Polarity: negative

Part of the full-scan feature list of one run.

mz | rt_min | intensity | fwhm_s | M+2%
144.900 | 5.03 | 2.8e1 | 15 | -
535.299 | 5.05 | 2.7e1 | 4 | -
143.898 | 5.05 | 2.1e1 | 9 | -
119.051 | 5.07 | 2.5e1 | 5 | -
302.791 | 5.07 | 2.0e1 | 8 | -
469.210 | 5.08 | 2.4e2 | 4 | -
304.790 | 5.08 | 2.1e1 | 10 | -
415.203 | 5.10 | 2.6e1 | 4 | -
351.163 | 5.12 | 2.8e1 | 9 | -
415.202 | 5.19 | 2.3e1 | 3 | -
140.902 | 5.19 | 2.0e1 | 32 | -
121.030 | 5.20 | 1.2e2 | 3 | -
677.125 | 5.20 | 2.0e1 | 9 | -
501.164 | 5.24 | 2.1e2 | 4 | -
731.222 | 5.24 | 4.4e1 | 7 | -
478.094 | 5.27 | 2.5e2 | 5 | -
144.896 | 5.27 | 2.1e1 | 10 | -
419.139 | 5.29 | 2.2e2 | 4 | -
223.063 | 5.29 | 5.1e1 | 9 | -
248.940 | 5.29 | 2.9e1 | 23 | -
306.794 | 5.29 | 2.0e1 | 5 | -
439.168 | 5.31 | 1.1e2 | 4 | -
876.292 | 5.31 | 2.3e1 | 7 | -
158.892 | 5.32 | 3.4e1 | 6 | -
431.195 | 5.34 | 4.6e1 | 7 | -
305.789 | 5.34 | 2.0e1 | 9 | -
385.156 | 5.37 | 4.1e1 | 4 | -
190.891 | 5.37 | 1.9e1 | 69 | -
500.159 | 5.39 | 1.4e2 | 5 | -
304.790 | 5.39 | 2.1e1 | 8 | -
825.339 | 5.48 | 5.1e1 | 6 | -
250.944 | 5.49 | 2.0e1 | 8 | -
306.785 | 5.49 | 2.0e1 | 11 | -
221.124 | 5.49 | 1.9e1 | 4 | -
140.899 | 5.49 | 1.9e1 | 10 | -
852.355 | 5.53 | 3.8e1 | 6 | -
306.790 | 5.54 | 2.0e1 | 8 | -
403.049 | 5.56 | 2.5e2 | 4 | -
302.790 | 5.59 | 2.3e1 | 12 | -
250.947 | 5.66 | 2.4e1 | 17 | -
588.167 | 5.68 | 3.8e1 | 4 | -
544.181 | 5.68 | 3.8e1 | 6 | -
427.167 | 5.70 | 2.5e1 | 6 | -
140.902 | 5.71 | 2.3e1 | 23 | -
591.179 | 5.73 | 4.6e2 | 5 | -
693.112 | 5.73 | 5.4e1 | 3 | -
304.788 | 5.73 | 2.2e1 | 7 | -
807.318 | 5.75 | 1.8e2 | 4 | -
146.900 | 5.85 | 4.1e1 | 45 | -
144.897 | 5.87 | 2.6e1 | 14 | -
248.941 | 5.87 | 2.5e1 | 16 | -
521.342 | 5.87 | 2.5e1 | 12 | -
689.177 | 5.95 | 2.4e1 | 4 | -
571.267 | 5.97 | 4.3e1 | 3 | -
487.130 | 6.00 | 1.1e2 | 6 | -
371.117 | 6.00 | 5.1e1 | 6 | -
341.105 | 6.00 | 4.6e1 | 4 | -
161.895 | 6.02 | 4.8e1 | 18 | -
494.101 | 6.02 | 3.0e1 | 5 | -
591.177 | 6.05 | 2.5e1 | 6 | -
144.901 | 6.09 | 2.8e1 | 7 | -
246.937 | 6.10 | 1.9e1 | 7 | -
621.283 | 6.12 | 5.7e1 | 4 | -
561.333 | 6.16 | 2.2e1 | 7 | -
789.268 | 6.17 | 8.1e1 | 5 | -
250.945 | 6.17 | 2.6e1 | 19 | -
551.175 | 6.19 | 4.2e1 | 6 | -
822.337 | 6.21 | 1.9e1 | 4 | -
164.898 | 6.24 | 5.0e1 | 28 | -
643.121 | 6.33 | 5.2e1 | 6 | -
304.794 | 6.33 | 2.3e1 | 6 | -
179.109 | 6.34 | 9.9e1 | 4 | -
351.047 | 6.34 | 1.9e1 | 7 | -
419.045 | 6.36 | 1.6e2 | 4 | -
339.114 | 6.36 | 5.9e1 | 4 | -
116.929 | 6.36 | 5.1e1 | 60 | -
553.135 | 6.36 | 3.3e1 | 4 | -
640.113 | 6.36 | 2.3e1 | 5 | -
453.212 | 6.38 | 3.9e1 | 6 | -
248.939 | 6.43 | 2.0e1 | 17 | -
305.785 | 6.44 | 2.4e1 | 6 | -
146.901 | 6.51 | 4.2e1 | 72 | -
433.061 | 6.55 | 2.7e2 | 5 | -
272.984 | 6.55 | 7.6e1 | 4 | -
435.058 | 6.55 | 5.7e1 | 6 | -
161.896 | 6.55 | 4.8e1 | 38 | -
160.896 | 6.56 | 6.5e1 | 19 | -
250.947 | 6.56 | 2.6e1 | 11 | -
190.889 | 6.60 | 2.0e1 | 20 | -
246.936 | 6.60 | 1.9e1 | 8 | -
250.944 | 6.61 | 2.1e1 | 11 | -
148.904 | 6.61 | 2.0e1 | 7 | -
140.901 | 6.63 | 2.1e1 | 114 | -
158.895 | 6.67 | 4.4e1 | 157 | -
144.898 | 6.72 | 2.9e1 | 24 | -
603.347 | 6.73 | 2.9e1 | 12 | -
156.897 | 6.75 | 4.8e1 | 6 | -
145.900 | 6.77 | 2.0e1 | 17 | -
161.896 | 6.78 | 3.7e1 | 8 | -
159.898 | 6.82 | 5.7e1 | 10 | -
